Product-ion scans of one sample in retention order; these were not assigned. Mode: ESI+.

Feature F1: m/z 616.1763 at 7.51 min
Ion m/z:
616.176 557.163 335.122 301.141 319.224 335.254 274.900 333.241 373.046 405.941
Relative:
1.000 0.327 0.184 0.181 0.156 0.118 0.110 0.107 0.104 0.104

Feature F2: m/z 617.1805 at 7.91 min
Ion m/z:
321.243 617.182 319.222 331.216 311.255 346.392 345.139 470.194 602.359 421.961
Relative:
1.000 0.787 0.598 0.537 0.519 0.488 0.445 0.445 0.433 0.427

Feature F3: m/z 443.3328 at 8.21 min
Ion m/z:
443.331 301.176 234.204 109.104 157.113 185.096 400.889 140.032 265.120 397.296
Relative:
1.000 0.128 0.115 0.111 0.107 0.107 0.107 0.103 0.099 0.099

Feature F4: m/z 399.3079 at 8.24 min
Ion m/z:
399.308 296.296 312.302 95.092 98.077 203.066 179.016 317.094 123.048 209.110
Relative:
1.000 0.172 0.151 0.137 0.135 0.129 0.127 0.120 0.118 0.118

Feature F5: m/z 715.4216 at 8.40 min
Ion m/z:
369.206 370.210 391.186 371.207 273.145
Relative:
1.000 0.194 0.127 0.084 0.048

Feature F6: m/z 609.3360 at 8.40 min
Ion m/z:
609.337 391.191 369.211 267.119 357.068 329.113 219.023 481.353 338.110 266.137
Relative:
1.000 0.196 0.176 0.166 0.133 0.131 0.129 0.129 0.127 0.122

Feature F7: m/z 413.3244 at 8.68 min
Ion m/z:
413.325 99.048 95.094 149.101 213.154 135.083 190.169 142.941 181.161 303.129
Relative:
1.000 0.147 0.134 0.130 0.130 0.126 0.124 0.113 0.113 0.113

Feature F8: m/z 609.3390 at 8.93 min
Ion m/z:
609.338 418.248 301.197 164.933 102.095 265.869 136.051 332.280 371.366 291.228
Relative:
1.000 0.134 0.125 0.114 0.112 0.108 0.102 0.100 0.098 0.095

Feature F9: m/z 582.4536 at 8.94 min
Ion m/z:
283.264 411.200 284.265 325.148 405.328 232.832 261.113 137.063 328.177 283.312
Relative:
1.000 0.225 0.171 0.158 0.144 0.142 0.142 0.140 0.140 0.136

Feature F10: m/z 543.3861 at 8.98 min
Ion m/z:
543.385 177.077 89.064 208.894 313.209 190.095 144.922 125.045 321.296 135.003
Relative:
1.000 0.172 0.143 0.141 0.141 0.137 0.135 0.130 0.130 0.126

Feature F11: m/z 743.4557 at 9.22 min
Ion m/z:
383.223 384.226 385.225 184.074 313.178 107.974 250.064 459.246 281.118 124.939
Relative:
1.000 0.306 0.279 0.113 0.112 0.107 0.099 0.094 0.091 0.090

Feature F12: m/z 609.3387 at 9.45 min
Ion m/z:
609.339 310.346 137.075 242.937 222.017 278.909 477.181 454.318 465.405 189.093
Relative:
1.000 0.119 0.114 0.114 0.111 0.104 0.104 0.102 0.102 0.100

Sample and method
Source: Mus musculus
Instrument: maXis
Sample: health: healthy; sex: female; method: extraction ethanol-water (9:1); C18 positive ESI; extract: ethanol-water (9:1); genotype: germ free
Data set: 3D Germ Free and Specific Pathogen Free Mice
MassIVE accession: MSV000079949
